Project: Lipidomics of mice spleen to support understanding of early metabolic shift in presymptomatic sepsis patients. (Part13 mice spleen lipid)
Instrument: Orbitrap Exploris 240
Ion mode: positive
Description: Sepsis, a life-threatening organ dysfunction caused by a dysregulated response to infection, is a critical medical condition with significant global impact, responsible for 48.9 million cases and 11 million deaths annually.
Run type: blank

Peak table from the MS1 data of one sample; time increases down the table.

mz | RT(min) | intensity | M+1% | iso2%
1101.814 | 18.22 | 5.8e4 | - | -
499.816 | 18.22 | 5.8e4 | - | -
850.622 | 18.22 | 5.3e4 | - | -
906.260 | 18.22 | 4.8e4 | - | -
281.052 | 18.22 | 4.8e4 | - | -
604.791 | 18.23 | 7.6e4 | - | -
836.215 | 18.23 | 6.9e4 | - | -
1063.785 | 18.23 | 6.3e4 | - | -
793.579 | 18.23 | 5.9e4 | - | -
734.527 | 18.23 | 5.8e4 | - | -
1014.754 | 18.23 | 5.3e4 | - | -
298.083 | 18.23 | 5.0e4 | - | -
369.428 | 18.23 | 4.9e4 | - | -
311.930 | 18.23 | 4.9e4 | - | -
807.591 | 18.23 | 4.8e4 | - | -
732.447 | 18.24 | 6.6e4 | - | -
840.624 | 18.24 | 6.1e4 | - | -
890.650 | 18.24 | 5.8e4 | - | -
521.829 | 18.25 | 5.2e4 | - | -
687.507 | 18.26 | 9.1e4 | - | -
477.302 | 18.26 | 7.6e4 | - | -
817.943 | 18.26 | 7.3e4 | - | -
934.029 | 18.26 | 6.9e4 | - | -
1034.824 | 18.26 | 6.8e4 | - | -
543.842 | 18.26 | 6.8e4 | - | -
1068.647 | 18.26 | 5.9e4 | - | -
856.972 | 18.26 | 4.8e4 | - | -
1020.989 | 18.27 | 7.1e4 | - | -
856.638 | 18.27 | 6.6e4 | - | -
587.868 | 18.27 | 5.6e4 | - | -
298.347 | 18.27 | 5.4e4 | - | -
519.139 | 18.27 | 5.3e4 | - | -
1100.813 | 18.27 | 5.2e4 | - | -
571.428 | 18.27 | 5.2e4 | - | -
304.896 | 18.27 | 4.9e4 | - | -
779.247 | 18.28 | 1.1e5 | - | -
615.455 | 18.28 | 6.6e4 | - | -
894.663 | 18.28 | 6.1e4 | - | -
559.425 | 18.28 | 5.3e4 | - | -
748.051 | 18.29 | 6.7e4 | - | -
767.066 | 18.29 | 6.2e4 | - | -
819.279 | 18.29 | 5.0e4 | - | -
529.332 | 18.29 | 4.9e4 | - | -
797.929 | 18.31 | 9.0e4 | - | -
847.618 | 18.31 | 7.7e4 | - | -
834.616 | 18.31 | 7.5e4 | - | -
806.592 | 18.31 | 6.5e4 | - | -
926.271 | 18.31 | 6.2e4 | - | -
695.523 | 18.31 | 6.2e4 | - | -
653.408 | 18.31 | 5.3e4 | - | -
603.453 | 18.31 | 4.9e4 | - | -
533.280 | 18.32 | 1.5e5 | - | -
775.690 | 18.32 | 8.3e4 | - | -
557.348 | 18.32 | 6.6e4 | - | -
719.538 | 18.32 | 6.4e4 | - | -
673.415 | 18.32 | 5.8e4 | - | -
757.648 | 18.32 | 5.6e4 | - | -
723.582 | 18.32 | 5.5e4 | - | -
710.395 | 18.33 | 1.8e5 | - | -
793.579 | 18.33 | 6.0e4 | - | -
789.482 | 18.33 | 5.6e4 | - | -
920.558 | 18.33 | 5.2e4 | - | -
623.804 | 18.34 | 6.4e4 | - | -
820.602 | 18.34 | 5.8e4 | - | -
824.605 | 18.34 | 5.0e4 | - | -
499.816 | 18.35 | 5.4e4 | - | -
584.359 | 18.36 | 5.0e4 | - | -
682.515 | 18.36 | 4.8e4 | - | -
817.276 | 18.37 | 1.1e5 | - | -
760.547 | 18.37 | 8.5e4 | - | -
755.221 | 18.37 | 6.8e4 | - | -
825.603 | 18.37 | 6.1e4 | - | -
584.437 | 18.37 | 5.7e4 | - | -
652.412 | 18.37 | 5.0e4 | - | -
837.292 | 18.38 | 9.0e4 | - | -
782.581 | 18.38 | 7.0e4 | - | -
673.493 | 18.38 | 6.1e4 | - | -
520.395 | 18.38 | 5.9e4 | - | -
257.197 | 18.38 | 5.8e4 | - | -
864.637 | 18.38 | 5.5e4 | - | -
803.590 | 18.39 | 9.2e4 | - | -
659.481 | 18.39 | 7.2e4 | - | -
1101.316 | 18.39 | 6.8e4 | - | -
731.035 | 18.39 | 5.9e4 | - | -
953.582 | 18.39 | 5.6e4 | - | -
1090.740 | 18.40 | 8.4e4 | - | -
733.548 | 18.40 | 8.3e4 | - | -
848.628 | 18.40 | 7.0e4 | - | -
834.617 | 18.40 | 6.4e4 | - | -
865.529 | 18.40 | 4.8e4 | - | -
909.556 | 18.41 | 5.5e4 | - | -
778.583 | 18.43 | 1.1e5 | 57 | -
745.879 | 18.43 | 7.0e4 | - | -
691.507 | 18.43 | 6.0e4 | - | -
542.390 | 18.43 | 5.1e4 | - | -
460.365 | 18.44 | 6.7e4 | - | -
796.583 | 18.45 | 8.7e4 | - | -
711.398 | 18.45 | 8.2e4 | - | -
1048.802 | 18.45 | 7.5e4 | - | -
769.563 | 18.45 | 7.3e4 | - | -
425.364 | 18.45 | 6.7e4 | - | -
798.929 | 18.45 | 5.8e4 | - | -
402.270 | 18.45 | 4.8e4 | - | -
573.441 | 18.45 | 4.8e4 | - | -
743.545 | 18.46 | 7.9e4 | - | -
768.564 | 18.46 | 7.0e4 | - | -
794.582 | 18.46 | 5.9e4 | - | -
830.610 | 18.46 | 5.1e4 | - | -
311.930 | 18.47 | 6.1e4 | - | -
496.384 | 18.47 | 5.7e4 | - | -
833.607 | 18.47 | 5.3e4 | - | -
815.597 | 18.47 | 5.2e4 | - | -
875.318 | 18.47 | 5.2e4 | - | -
956.210 | 18.48 | 1.0e5 | - | -
681.846 | 18.48 | 1.0e5 | - | -
801.589 | 18.48 | 9.2e4 | - | -
983.717 | 18.48 | 8.2e4 | - | -
835.619 | 18.48 | 6.7e4 | - | -
840.624 | 18.48 | 6.7e4 | - | -
492.405 | 18.48 | 6.4e4 | - | -
1091.743 | 18.48 | 6.1e4 | - | -
497.424 | 18.48 | 6.0e4 | - | -
744.653 | 18.48 | 6.0e4 | - | -
1080.793 | 18.48 | 5.2e4 | - | -
920.559 | 18.48 | 5.2e4 | - | -
824.771 | 18.48 | 4.8e4 | - | -
513.322 | 18.49 | 6.1e4 | - | -
833.508 | 18.49 | 5.3e4 | - | -
735.538 | 18.50 | 5.5e4 | - | -
767.064 | 18.50 | 5.4e4 | - | -
477.302 | 18.50 | 4.9e4 | - | -
772.568 | 18.51 | 7.9e4 | - | -
876.532 | 18.51 | 7.5e4 | - | -
534.283 | 18.51 | 6.5e4 | - | -
953.041 | 18.51 | 6.1e4 | - | -
220.003 | 18.51 | 5.4e4 | - | -
304.896 | 18.51 | 5.2e4 | - | -
604.456 | 18.52 | 8.2e4 | - | -
1130.333 | 18.52 | 7.4e4 | - | -
624.236 | 18.52 | 5.9e4 | - | -
611.628 | 18.52 | 5.3e4 | - | -
724.538 | 18.53 | 9.0e4 | - | -
757.555 | 18.53 | 5.5e4 | - | -
673.414 | 18.53 | 5.0e4 | - | -
459.362 | 18.55 | 1.8e5 | - | -
1062.783 | 18.55 | 9.9e4 | - | -
820.600 | 18.55 | 5.1e4 | - | -
499.816 | 18.55 | 5.1e4 | - | -
430.389 | 18.55 | 5.0e4 | - | -
663.167 | 18.55 | 5.0e4 | - | -
956.708 | 18.56 | 7.5e4 | - | -
1071.792 | 18.56 | 5.9e4 | - | -
601.472 | 18.56 | 5.0e4 | - | -
731.203 | 18.56 | 4.9e4 | - | -
686.203 | 18.56 | 4.8e4 | - | -
852.250 | 18.57 | 6.9e4 | - | -
806.594 | 18.57 | 6.8e4 | - | -
754.555 | 18.57 | 6.0e4 | - | -
847.618 | 18.57 | 5.5e4 | - | -
436.261 | 18.57 | 5.4e4 | - | -
808.591 | 18.57 | 5.3e4 | - | -
298.082 | 18.57 | 5.1e4 | - | -
578.939 | 18.57 | 5.1e4 | - | -
731.035 | 18.58 | 6.5e4 | - | -
551.345 | 18.58 | 5.7e4 | - | -
770.565 | 18.58 | 5.4e4 | - | -
557.348 | 18.58 | 5.4e4 | - | -
1049.800 | 18.58 | 5.3e4 | - | -
1020.771 | 18.58 | 5.1e4 | - | -
832.607 | 18.59 | 1.2e5 | - | -
751.559 | 18.59 | 9.6e4 | - | -
832.240 | 18.59 | 8.4e4 | - | -
469.296 | 18.59 | 6.8e4 | - | -
914.348 | 18.59 | 6.7e4 | - | -
779.578 | 18.59 | 6.4e4 | - | -
767.563 | 18.59 | 6.3e4 | - | -
705.521 | 18.60 | 6.4e4 | - | -
909.556 | 18.60 | 5.7e4 | - | -
875.318 | 18.60 | 4.7e4 | - | -
573.359 | 18.61 | 5.5e4 | - | -
232.897 | 18.62 | 7.2e4 | - | -
914.679 | 18.62 | 6.7e4 | - | -
834.225 | 18.62 | 6.4e4 | - | -
1041.634 | 18.62 | 6.2e4 | - | -
402.358 | 18.62 | 5.9e4 | - | -
732.447 | 18.62 | 5.2e4 | - | -
793.580 | 18.62 | 5.0e4 | - | -
905.658 | 18.62 | 5.0e4 | - | -
682.514 | 18.62 | 4.9e4 | - | -
720.874 | 18.63 | 1.5e5 | - | -
487.393 | 18.63 | 1.5e5 | - | -
965.714 | 18.63 | 6.9e4 | - | -
894.664 | 18.63 | 6.9e4 | - | -
891.649 | 18.63 | 6.5e4 | - | -
665.461 | 18.63 | 5.9e4 | - | -
497.424 | 18.63 | 5.8e4 | - | -
746.259 | 18.63 | 5.5e4 | - | -
1100.811 | 18.63 | 5.1e4 | - | -
652.412 | 18.63 | 5.1e4 | - | -
447.904 | 18.63 | 4.8e4 | - | -
